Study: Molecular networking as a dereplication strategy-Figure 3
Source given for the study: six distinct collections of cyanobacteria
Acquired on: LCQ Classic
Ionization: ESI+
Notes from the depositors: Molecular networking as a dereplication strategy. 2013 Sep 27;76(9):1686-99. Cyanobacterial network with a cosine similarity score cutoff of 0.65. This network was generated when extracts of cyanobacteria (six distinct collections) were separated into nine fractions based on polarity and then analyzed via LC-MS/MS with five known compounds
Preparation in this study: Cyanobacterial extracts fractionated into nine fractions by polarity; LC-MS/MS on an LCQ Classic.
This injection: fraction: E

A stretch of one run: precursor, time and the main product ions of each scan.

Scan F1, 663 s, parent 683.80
```text
224.57 / 31
245.58 / 14
284.65 / 47
294.68 / 47
298.54 / 25
307.50 / 18
320.89 / 14
325.27 / 64
326.06 / 14
342.33 / 15
354.78 / 149
358.40 / 523
360.05 / 51
365.18 / 59
381.42 / 306
418.43 / 30
428.79 / 999
441.37 / 25
444.81 / 60
446.37 / 18
488.49 / 24
565.56 / 17
```

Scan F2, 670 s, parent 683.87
```text
224.57 / 26
268.92 / 28
284.62 / 52
293.78 / 25
298.17 / 21
307.69 / 13
321.77 / 16
342.25 / 16
354.72 / 95
357.14 / 47
357.87 / 40
358.49 / 596
365.33 / 53
370.60 / 16
372.55 / 10
381.48 / 329
399.06 / 28
428.79 / 999
444.97 / 20
626.43 / 19
665.81 / 13
```

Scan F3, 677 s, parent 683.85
```text
238.31 / 42
247.72 / 17
266.97 / 21
268.82 / 21
307.72 / 24
309.36 / 18
321.36 / 10
325.54 / 45
342.29 / 37
354.83 / 117
357.40 / 55
358.46 / 584
365.38 / 30
380.25 / 21
381.43 / 373
399.17 / 25
414.91 / 19
428.77 / 999
446.63 / 15
488.96 / 10
```

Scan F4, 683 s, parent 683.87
```text
224.59 / 13
238.30 / 25
268.79 / 31
284.40 / 44
298.54 / 33
307.63 / 14
325.04 / 90
325.67 / 26
340.68 / 12
342.65 / 43
345.00 / 13
354.84 / 152
358.45 / 426
365.27 / 59
372.13 / 66
381.39 / 344
428.74 / 999
440.92 / 11
650.05 / 20
```

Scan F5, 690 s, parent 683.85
```text
238.50 / 25
249.97 / 17
268.77 / 17
284.68 / 31
291.97 / 46
298.25 / 15
321.48 / 52
323.04 / 13
342.47 / 23
354.81 / 60
358.49 / 622
365.39 / 38
370.70 / 27
381.45 / 402
398.82 / 30
428.11 / 55
428.75 / 999
446.39 / 21
561.79 / 13
666.00 / 19
```

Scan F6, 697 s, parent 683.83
```text
238.52 / 18
268.83 / 35
284.55 / 18
321.44 / 11
325.24 / 57
339.73 / 17
354.74 / 157
356.77 / 22
358.45 / 559
362.70 / 13
365.13 / 56
370.82 / 16
381.32 / 273
382.19 / 12
414.39 / 22
428.81 / 999
444.63 / 17
446.35 / 54
488.76 / 36
```

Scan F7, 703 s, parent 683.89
```text
224.56 / 17
268.75 / 30
284.77 / 12
298.73 / 14
322.76 / 27
324.88 / 67
340.70 / 48
342.39 / 50
354.63 / 106
357.91 / 67
358.57 / 536
363.37 / 17
365.62 / 30
372.84 / 13
380.12 / 11
381.43 / 296
382.69 / 65
397.50 / 23
418.65 / 15
428.18 / 21
428.81 / 999
684.27 / 45
```

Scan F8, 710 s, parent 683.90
```text
224.43 / 27
238.31 / 33
284.62 / 58
291.73 / 34
298.27 / 34
309.45 / 37
312.66 / 28
325.04 / 142
340.74 / 28
342.20 / 189
354.87 / 216
357.60 / 206
358.51 / 796
365.31 / 62
367.59 / 34
380.35 / 34
381.38 / 652
428.69 / 999
446.66 / 55
488.77 / 133
603.56 / 55
652.11 / 104
```

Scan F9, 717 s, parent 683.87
```text
224.64 / 29
238.10 / 44
268.90 / 32
298.91 / 21
320.90 / 43
325.23 / 30
342.41 / 98
354.62 / 135
357.87 / 41
358.56 / 476
362.46 / 26
365.16 / 42
380.33 / 40
381.38 / 392
382.67 / 31
400.73 / 26
418.76 / 21
428.76 / 999
441.60 / 25
446.51 / 21
547.66 / 38
610.26 / 27
```

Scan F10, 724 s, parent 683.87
```text
261.60 / 22
268.90 / 31
294.87 / 33
298.32 / 61
307.45 / 22
324.87 / 23
326.56 / 23
340.95 / 12
354.75 / 150
357.06 / 59
358.42 / 504
362.82 / 17
381.46 / 279
415.06 / 25
428.74 / 999
441.80 / 15
444.93 / 15
446.64 / 51
472.88 / 14
651.27 / 58
652.08 / 18
666.80 / 12
```

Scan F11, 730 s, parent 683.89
```text
263.86 / 10
284.63 / 45
291.66 / 27
292.94 / 29
324.98 / 38
342.26 / 10
354.81 / 158
357.18 / 12
358.47 / 400
362.73 / 12
365.16 / 29
379.36 / 15
381.46 / 319
382.16 / 20
418.07 / 50
428.13 / 71
428.78 / 999
444.70 / 23
619.16 / 21
619.96 / 29
651.02 / 52
652.11 / 31
```

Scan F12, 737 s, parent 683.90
```text
226.72 / 40
238.54 / 37
247.98 / 28
284.70 / 73
291.84 / 22
298.45 / 39
324.91 / 30
341.97 / 46
342.58 / 25
354.88 / 49
358.46 / 632
365.06 / 31
381.43 / 364
382.32 / 20
428.81 / 999
444.76 / 43
446.29 / 16
450.78 / 18
458.92 / 28
619.36 / 44
651.15 / 113
652.23 / 29
```

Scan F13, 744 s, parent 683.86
```text
222.84 / 12
238.33 / 20
266.64 / 16
268.92 / 13
298.45 / 12
325.16 / 64
341.68 / 26
342.56 / 36
354.81 / 159
357.70 / 36
358.49 / 454
372.46 / 32
378.67 / 26
380.82 / 17
381.52 / 394
382.63 / 44
398.49 / 14
418.54 / 16
428.77 / 999
444.81 / 13
651.17 / 19
655.48 / 16
```

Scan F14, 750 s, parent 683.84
```text
238.57 / 42
266.65 / 16
268.90 / 29
284.76 / 69
291.55 / 17
307.86 / 21
325.21 / 91
341.75 / 16
342.57 / 30
354.79 / 227
358.38 / 735
372.69 / 15
381.47 / 639
428.81 / 999
444.71 / 14
488.97 / 23
562.71 / 11
623.48 / 15
680.16 / 28
```

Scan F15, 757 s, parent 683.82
```text
228.76 / 24
284.63 / 10
294.74 / 50
302.17 / 30
307.62 / 16
321.33 / 11
325.06 / 31
341.21 / 20
354.83 / 108
357.12 / 12
358.45 / 355
364.80 / 18
365.44 / 15
379.43 / 12
380.74 / 44
381.50 / 463
382.74 / 21
425.47 / 27
428.15 / 54
428.79 / 999
444.68 / 23
446.54 / 15
```

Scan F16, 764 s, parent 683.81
```text
224.77 / 24
261.39 / 27
266.93 / 46
268.83 / 80
284.68 / 22
298.03 / 27
305.20 / 24
309.32 / 28
321.44 / 50
342.54 / 33
354.81 / 210
358.57 / 628
365.21 / 30
380.91 / 79
381.57 / 469
428.75 / 999
441.10 / 41
524.70 / 25
639.18 / 38
640.90 / 25
651.08 / 25
661.14 / 22
```

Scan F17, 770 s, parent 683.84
```text
208.77 / 17
224.79 / 41
226.77 / 25
238.57 / 80
284.80 / 45
307.73 / 31
320.85 / 25
354.72 / 124
356.79 / 30
358.41 / 499
362.81 / 36
364.78 / 25
380.82 / 27
381.46 / 295
412.69 / 24
418.71 / 37
427.99 / 46
428.77 / 999
437.36 / 36
444.94 / 49
488.76 / 16
619.39 / 36
```

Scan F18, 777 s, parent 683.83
```text
238.69 / 30
247.54 / 32
268.86 / 20
298.33 / 10
324.91 / 48
342.53 / 42
351.71 / 17
354.81 / 111
356.97 / 24
358.38 / 424
365.05 / 38
372.61 / 11
379.76 / 30
381.44 / 308
382.53 / 11
428.79 / 999
444.83 / 32
446.30 / 26
666.65 / 12
683.65 / 19
```

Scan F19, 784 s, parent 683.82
```text
226.43 / 13
238.47 / 30
268.64 / 33
292.91 / 12
298.15 / 14
307.76 / 14
312.70 / 22
325.27 / 105
342.50 / 108
354.88 / 140
358.40 / 586
364.54 / 20
365.54 / 46
381.51 / 440
394.31 / 13
396.75 / 25
418.31 / 22
428.74 / 999
446.55 / 20
562.79 / 15
665.13 / 10
```

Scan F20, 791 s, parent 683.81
```text
238.57 / 64
256.23 / 59
258.17 / 38
266.90 / 23
268.68 / 21
284.73 / 45
294.80 / 50
298.77 / 19
342.37 / 96
354.87 / 137
355.92 / 29
358.45 / 568
365.55 / 18
378.78 / 32
380.55 / 87
381.39 / 371
382.07 / 24
428.81 / 999
446.32 / 31
527.59 / 35
570.28 / 52
609.07 / 23
```

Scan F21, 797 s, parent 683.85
```text
220.69 / 11
238.32 / 24
268.82 / 25
284.54 / 13
294.69 / 12
298.61 / 15
307.75 / 53
321.37 / 46
324.70 / 12
342.51 / 31
354.83 / 102
357.78 / 72
358.56 / 286
363.36 / 12
365.49 / 26
380.73 / 63
381.48 / 285
382.41 / 17
428.76 / 999
444.78 / 42
615.10 / 17
646.98 / 30
```

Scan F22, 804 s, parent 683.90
```text
238.63 / 27
240.96 / 17
247.71 / 28
268.77 / 24
305.61 / 16
307.68 / 84
309.31 / 25
324.01 / 17
325.03 / 33
342.57 / 57
354.65 / 152
358.41 / 579
364.61 / 26
381.29 / 317
391.91 / 21
418.19 / 22
428.14 / 40
428.80 / 999
444.75 / 29
446.32 / 32
488.72 / 49
490.03 / 23
```

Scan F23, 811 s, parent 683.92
```text
207.00 / 10
238.50 / 34
284.56 / 65
298.31 / 23
307.77 / 28
321.48 / 15
325.09 / 50
342.82 / 24
350.86 / 16
354.88 / 160
358.48 / 509
364.94 / 18
365.86 / 11
370.88 / 26
381.36 / 451
382.09 / 25
428.76 / 999
441.40 / 27
489.01 / 24
562.34 / 11
666.02 / 28
```

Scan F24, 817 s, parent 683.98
```text
224.55 / 31
247.46 / 24
284.61 / 76
298.36 / 51
309.29 / 18
312.67 / 34
325.11 / 104
354.92 / 106
357.30 / 20
358.56 / 499
364.89 / 94
366.00 / 27
380.58 / 49
381.42 / 622
382.58 / 75
428.75 / 999
439.10 / 35
446.13 / 34
467.81 / 19
488.73 / 45
622.63 / 17
633.30 / 45
```

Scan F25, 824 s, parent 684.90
```text
268.96 / 26
284.71 / 38
291.73 / 20
293.04 / 32
298.69 / 25
307.26 / 20
324.98 / 40
341.56 / 20
342.48 / 37
354.87 / 164
355.85 / 17
358.50 / 604
359.59 / 98
362.88 / 15
365.39 / 21
381.43 / 330
382.47 / 28
383.27 / 16
428.77 / 999
429.78 / 244
444.69 / 19
562.88 / 16
```

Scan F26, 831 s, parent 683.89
```text
224.87 / 12
252.81 / 25
268.93 / 28
284.70 / 121
297.97 / 31
307.74 / 27
309.53 / 19
325.18 / 57
341.35 / 40
342.17 / 15
354.88 / 238
357.64 / 32
358.53 / 761
372.01 / 16
372.78 / 17
381.38 / 409
417.12 / 17
428.72 / 999
444.95 / 23
520.76 / 48
577.42 / 23
666.17 / 24
```

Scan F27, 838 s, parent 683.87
```text
238.27 / 24
268.93 / 26
294.30 / 23
298.54 / 37
306.09 / 16
307.74 / 24
325.41 / 47
342.32 / 82
354.77 / 109
358.50 / 490
365.20 / 71
381.48 / 373
382.52 / 22
385.53 / 33
399.02 / 14
428.20 / 51
428.80 / 999
444.90 / 28
479.42 / 19
562.34 / 15
585.09 / 28
623.58 / 14
```

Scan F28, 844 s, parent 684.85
```text
238.39 / 28
284.70 / 33
298.72 / 19
307.77 / 21
321.69 / 31
325.12 / 29
341.78 / 24
342.49 / 26
354.84 / 155
355.85 / 17
357.96 / 45
358.57 / 389
359.49 / 32
365.44 / 38
370.71 / 19
381.40 / 311
382.38 / 40
414.97 / 18
428.20 / 16
428.81 / 999
429.85 / 203
446.37 / 20
```

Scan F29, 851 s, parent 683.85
```text
238.49 / 23
284.72 / 69
298.58 / 44
308.00 / 24
325.08 / 46
342.37 / 21
354.67 / 126
358.44 / 540
362.19 / 32
364.98 / 47
365.70 / 38
370.25 / 17
375.15 / 22
380.21 / 28
381.36 / 476
383.55 / 25
386.35 / 22
394.66 / 31
396.65 / 17
428.75 / 999
444.64 / 30
651.83 / 26
```

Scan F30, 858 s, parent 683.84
```text
238.63 / 24
249.83 / 17
267.13 / 30
268.81 / 63
298.69 / 20
312.64 / 28
324.85 / 27
341.81 / 39
342.58 / 36
354.75 / 82
358.50 / 529
362.36 / 34
365.05 / 29
367.88 / 25
370.68 / 46
380.52 / 23
381.40 / 476
428.76 / 999
444.88 / 16
446.29 / 21
639.86 / 46
650.37 / 37
```

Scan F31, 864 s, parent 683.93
```text
238.57 / 41
269.06 / 41
284.65 / 28
291.72 / 23
298.30 / 16
325.08 / 24
342.38 / 42
354.84 / 64
358.44 / 396
365.78 / 22
381.47 / 337
399.41 / 29
428.11 / 19
428.81 / 999
441.46 / 17
444.95 / 20
446.60 / 18
```

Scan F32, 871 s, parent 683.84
```text
224.58 / 13
238.35 / 53
247.73 / 19
261.23 / 12
284.58 / 40
291.92 / 22
298.51 / 36
324.58 / 36
339.44 / 23
342.49 / 29
354.86 / 235
357.20 / 19
358.44 / 524
364.75 / 21
370.75 / 14
380.57 / 31
381.53 / 423
428.76 / 999
485.31 / 35
488.47 / 12
646.30 / 20
683.46 / 34
```

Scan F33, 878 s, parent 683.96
```text
238.70 / 21
256.79 / 21
261.50 / 21
284.64 / 18
307.77 / 18
312.49 / 24
321.67 / 43
324.95 / 39
341.68 / 24
354.85 / 126
357.84 / 139
358.59 / 342
360.56 / 18
364.82 / 62
365.64 / 40
368.99 / 62
381.42 / 298
427.78 / 22
428.70 / 999
651.31 / 30
655.33 / 24
683.92 / 18
```

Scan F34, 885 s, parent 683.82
```text
238.53 / 31
276.97 / 19
282.66 / 29
284.65 / 29
289.69 / 20
298.56 / 19
324.99 / 25
354.76 / 195
357.52 / 82
358.40 / 352
363.90 / 29
368.89 / 40
370.66 / 12
381.53 / 305
418.43 / 20
428.75 / 999
488.90 / 28
539.76 / 31
562.92 / 13
633.08 / 13
651.85 / 32
683.93 / 57
```

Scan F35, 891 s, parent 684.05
```text
221.11 / 23
238.53 / 30
247.68 / 20
264.87 / 25
266.72 / 39
284.84 / 39
291.97 / 29
298.06 / 32
324.90 / 43
337.06 / 22
342.40 / 85
354.71 / 200
358.51 / 549
364.90 / 66
367.73 / 27
372.78 / 43
379.93 / 28
381.39 / 388
428.01 / 21
428.77 / 999
445.94 / 25
652.11 / 30
```

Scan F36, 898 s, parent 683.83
```text
224.78 / 14
226.69 / 18
238.83 / 26
296.56 / 31
298.23 / 14
298.88 / 13
307.36 / 39
321.25 / 16
342.13 / 10
342.88 / 14
354.85 / 195
357.57 / 17
358.48 / 433
365.35 / 74
372.41 / 21
381.41 / 446
382.57 / 18
397.92 / 23
428.75 / 999
521.70 / 13
563.12 / 27
650.77 / 15
```

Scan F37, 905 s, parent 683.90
```text
224.70 / 22
238.69 / 35
245.60 / 13
298.60 / 18
307.62 / 33
321.75 / 19
324.95 / 58
340.42 / 13
342.74 / 35
354.90 / 88
357.21 / 25
358.38 / 423
368.96 / 22
370.63 / 23
380.37 / 14
381.43 / 437
382.75 / 68
383.70 / 24
428.76 / 999
615.68 / 19
621.08 / 12
622.80 / 27
```

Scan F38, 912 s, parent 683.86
```text
224.72 / 27
238.60 / 24
268.92 / 38
284.83 / 36
312.73 / 29
321.59 / 27
325.11 / 36
342.83 / 26
344.28 / 30
354.92 / 77
358.47 / 359
364.98 / 29
380.84 / 71
381.52 / 295
390.27 / 35
401.71 / 85
428.77 / 999
444.68 / 28
445.99 / 22
460.08 / 25
615.77 / 20
655.66 / 39
```

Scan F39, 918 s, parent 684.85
```text
268.87 / 24
282.26 / 25
284.57 / 47
294.62 / 24
308.16 / 30
324.01 / 22
342.57 / 58
354.85 / 104
355.73 / 41
357.76 / 40
358.48 / 362
359.56 / 49
365.15 / 28
380.08 / 55
380.92 / 39
381.59 / 407
382.58 / 152
393.65 / 17
428.79 / 999
429.68 / 412
488.59 / 32
491.87 / 28
```

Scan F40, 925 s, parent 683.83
```text
238.58 / 48
293.30 / 45
298.70 / 33
307.70 / 56
341.76 / 48
342.41 / 102
354.79 / 304
358.49 / 339
365.46 / 58
379.58 / 37
380.69 / 147
381.49 / 513
382.34 / 37
383.19 / 36
428.11 / 69
428.78 / 999
494.05 / 82
594.82 / 66
605.18 / 34
632.26 / 49
651.24 / 35
684.20 / 279
```

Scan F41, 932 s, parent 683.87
```text
208.69 / 29
240.80 / 28
267.03 / 33
283.81 / 35
307.84 / 41
321.29 / 71
341.31 / 35
342.46 / 79
354.77 / 157
358.48 / 371
365.44 / 64
381.43 / 440
418.80 / 27
428.79 / 999
488.68 / 54
502.01 / 118
590.41 / 40
605.39 / 85
633.02 / 50
633.80 / 31
651.16 / 35
684.26 / 186
```

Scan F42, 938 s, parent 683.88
```text
224.98 / 31
238.56 / 32
247.67 / 26
265.05 / 41
306.01 / 36
307.46 / 44
325.00 / 25
342.65 / 35
354.97 / 73
356.06 / 18
358.43 / 375
364.96 / 32
380.75 / 168
381.53 / 356
428.75 / 999
446.45 / 55
454.23 / 14
502.02 / 20
563.32 / 62
593.03 / 27
614.59 / 19
634.48 / 35
```

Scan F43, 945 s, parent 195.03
```text
85.48 / 24
88.84 / 116
106.63 / 31
129.13 / 29
132.71 / 62
137.96 / 999
138.83 / 79
150.86 / 48
172.71 / 30
178.52 / 27
194.95 / 577
```

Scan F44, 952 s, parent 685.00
```text
224.44 / 41
238.65 / 40
247.78 / 43
266.91 / 131
269.84 / 43
284.68 / 36
294.79 / 36
299.86 / 40
325.65 / 84
341.99 / 91
343.02 / 83
354.97 / 98
355.82 / 82
358.45 / 614
359.54 / 396
370.26 / 69
381.45 / 423
382.43 / 228
399.13 / 35
428.79 / 999
429.85 / 665
474.50 / 29
```

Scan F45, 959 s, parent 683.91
```text
224.80 / 11
268.62 / 22
284.95 / 19
294.97 / 27
304.58 / 25
305.85 / 20
324.72 / 126
325.32 / 55
342.20 / 50
354.74 / 61
357.16 / 25
358.49 / 523
365.45 / 26
380.40 / 38
381.44 / 613
382.08 / 13
428.77 / 999
469.38 / 34
488.65 / 13
619.35 / 15
633.26 / 25
684.18 / 41
```

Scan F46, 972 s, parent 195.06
```text
88.92 / 39
111.97 / 23
132.70 / 93
133.73 / 34
135.12 / 50
137.95 / 999
138.83 / 63
151.09 / 83
152.93 / 11
165.13 / 38
175.32 / 14
176.94 / 297
178.44 / 103
180.74 / 26
194.97 / 155
```

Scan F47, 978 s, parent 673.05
```text
206.84 / 220
252.88 / 45
268.97 / 17
282.18 / 36
282.83 / 983
300.71 / 35
328.95 / 126
357.69 / 20
358.75 / 999
376.74 / 202
390.63 / 25
478.21 / 14
566.57 / 33
596.88 / 42
613.24 / 31
642.22 / 32
```

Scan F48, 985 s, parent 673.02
```text
206.68 / 106
222.85 / 17
224.64 / 19
252.98 / 19
282.79 / 847
300.13 / 34
328.98 / 81
357.41 / 15
358.79 / 999
376.65 / 116
596.92 / 18
598.95 / 11
654.71 / 14
```

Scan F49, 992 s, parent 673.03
```text
206.47 / 61
252.82 / 104
282.84 / 693
328.79 / 48
358.89 / 999
376.93 / 157
464.45 / 28
478.36 / 14
504.81 / 47
596.82 / 71
```

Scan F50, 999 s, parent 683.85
```text
223.97 / 25
235.94 / 21
238.55 / 30
247.54 / 132
260.92 / 19
297.38 / 49
298.10 / 48
309.29 / 32
321.39 / 51
324.94 / 63
342.59 / 72
354.66 / 182
357.79 / 94
358.62 / 408
365.26 / 62
371.14 / 21
381.45 / 485
418.58 / 16
428.77 / 999
444.54 / 18
488.67 / 24
536.94 / 28
```

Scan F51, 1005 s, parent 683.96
```text
222.75 / 54
255.54 / 17
261.59 / 18
281.72 / 17
284.67 / 24
291.72 / 17
294.49 / 87
307.73 / 36
325.21 / 22
342.35 / 40
354.68 / 70
357.91 / 58
358.53 / 422
365.34 / 62
381.41 / 472
428.84 / 999
441.34 / 40
506.67 / 23
513.94 / 26
625.87 / 23
638.11 / 39
684.14 / 98
```

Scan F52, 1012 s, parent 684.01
```text
238.61 / 17
268.75 / 24
279.55 / 39
294.77 / 14
298.72 / 33
307.92 / 52
325.08 / 25
354.81 / 159
358.45 / 496
365.28 / 86
370.69 / 101
372.57 / 13
377.45 / 20
380.46 / 70
381.49 / 415
428.69 / 999
444.76 / 49
446.08 / 41
488.78 / 36
512.37 / 30
553.04 / 18
665.37 / 55
```

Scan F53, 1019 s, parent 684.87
```text
238.74 / 32
281.81 / 31
284.87 / 21
292.78 / 20
310.47 / 24
322.57 / 34
354.80 / 178
356.05 / 63
357.80 / 74
358.49 / 403
359.63 / 45
370.71 / 21
376.59 / 21
380.46 / 31
381.41 / 230
382.35 / 119
414.59 / 21
428.79 / 999
429.77 / 296
488.47 / 22
650.55 / 34
666.63 / 39
```

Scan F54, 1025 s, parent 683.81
```text
268.96 / 112
273.13 / 72
283.82 / 28
284.44 / 111
307.54 / 53
324.62 / 34
354.75 / 48
358.38 / 173
365.19 / 80
366.40 / 51
378.31 / 62
380.28 / 46
381.50 / 262
428.71 / 999
444.66 / 55
446.29 / 51
455.32 / 37
488.66 / 45
547.01 / 63
615.61 / 67
623.28 / 68
624.19 / 49
```

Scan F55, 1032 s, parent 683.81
```text
220.82 / 32
238.42 / 49
265.06 / 26
266.66 / 59
294.88 / 17
354.82 / 151
357.59 / 60
358.60 / 296
379.21 / 12
380.24 / 48
381.47 / 416
385.61 / 38
428.81 / 999
445.82 / 11
488.61 / 39
534.99 / 73
590.99 / 43
611.18 / 72
```

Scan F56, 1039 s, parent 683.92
```text
237.98 / 52
268.84 / 15
277.42 / 31
284.66 / 41
291.87 / 69
294.69 / 16
298.63 / 23
307.59 / 52
321.43 / 33
325.19 / 86
342.16 / 37
354.82 / 145
358.43 / 358
365.35 / 100
381.35 / 723
382.53 / 16
398.14 / 29
399.13 / 85
428.71 / 999
445.86 / 63
505.91 / 32
665.47 / 15
```

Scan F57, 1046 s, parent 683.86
```text
238.46 / 26
261.32 / 28
267.30 / 46
284.55 / 106
307.66 / 59
309.51 / 51
321.30 / 18
325.30 / 35
342.11 / 27
354.87 / 215
357.70 / 19
358.47 / 203
365.32 / 78
380.08 / 23
381.38 / 285
412.91 / 27
428.76 / 999
482.63 / 28
489.04 / 70
546.79 / 15
569.10 / 19
623.17 / 130
```

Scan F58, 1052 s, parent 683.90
```text
224.81 / 15
247.53 / 25
272.38 / 13
325.04 / 70
325.67 / 66
341.75 / 18
342.54 / 42
354.84 / 195
358.46 / 361
362.55 / 19
364.51 / 107
365.42 / 19
381.27 / 371
395.70 / 16
414.83 / 50
418.75 / 29
428.78 / 999
444.44 / 22
446.53 / 100
562.84 / 28
625.16 / 77
638.84 / 21
```

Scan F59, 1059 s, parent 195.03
```text
89.00 / 127
106.67 / 56
132.74 / 211
137.87 / 999
139.04 / 100
148.81 / 47
150.48 / 28
195.04 / 358
```

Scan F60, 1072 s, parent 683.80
```text
267.46 / 30
268.98 / 10
284.61 / 50
294.93 / 22
325.20 / 24
341.83 / 34
354.72 / 75
358.46 / 251
365.52 / 90
381.39 / 343
428.73 / 999
444.73 / 28
596.98 / 21
622.88 / 30
647.47 / 44
684.19 / 40
```

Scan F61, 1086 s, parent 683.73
```text
247.53 / 90
284.86 / 26
293.22 / 76
352.99 / 37
354.68 / 195
358.31 / 999
372.70 / 25
381.46 / 336
399.54 / 58
428.69 / 789
444.65 / 40
530.53 / 31
623.10 / 344
```

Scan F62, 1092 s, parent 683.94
```text
249.83 / 17
284.47 / 50
292.09 / 39
306.15 / 17
309.14 / 23
313.50 / 22
325.19 / 41
342.11 / 25
344.21 / 36
354.81 / 106
357.44 / 10
358.54 / 230
365.13 / 47
370.94 / 11
372.41 / 35
381.40 / 676
395.62 / 36
422.97 / 11
428.74 / 999
565.25 / 21
605.18 / 18
684.24 / 92
```

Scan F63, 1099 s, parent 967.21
```text
422.79 / 141
558.13 / 999
558.81 / 312
626.26 / 109
659.55 / 83
676.94 / 116
694.11 / 384
726.48 / 312
762.46 / 374
830.77 / 735
842.77 / 279
846.28 / 81
850.99 / 233
863.65 / 485
898.31 / 154
948.18 / 54
949.89 / 340
```
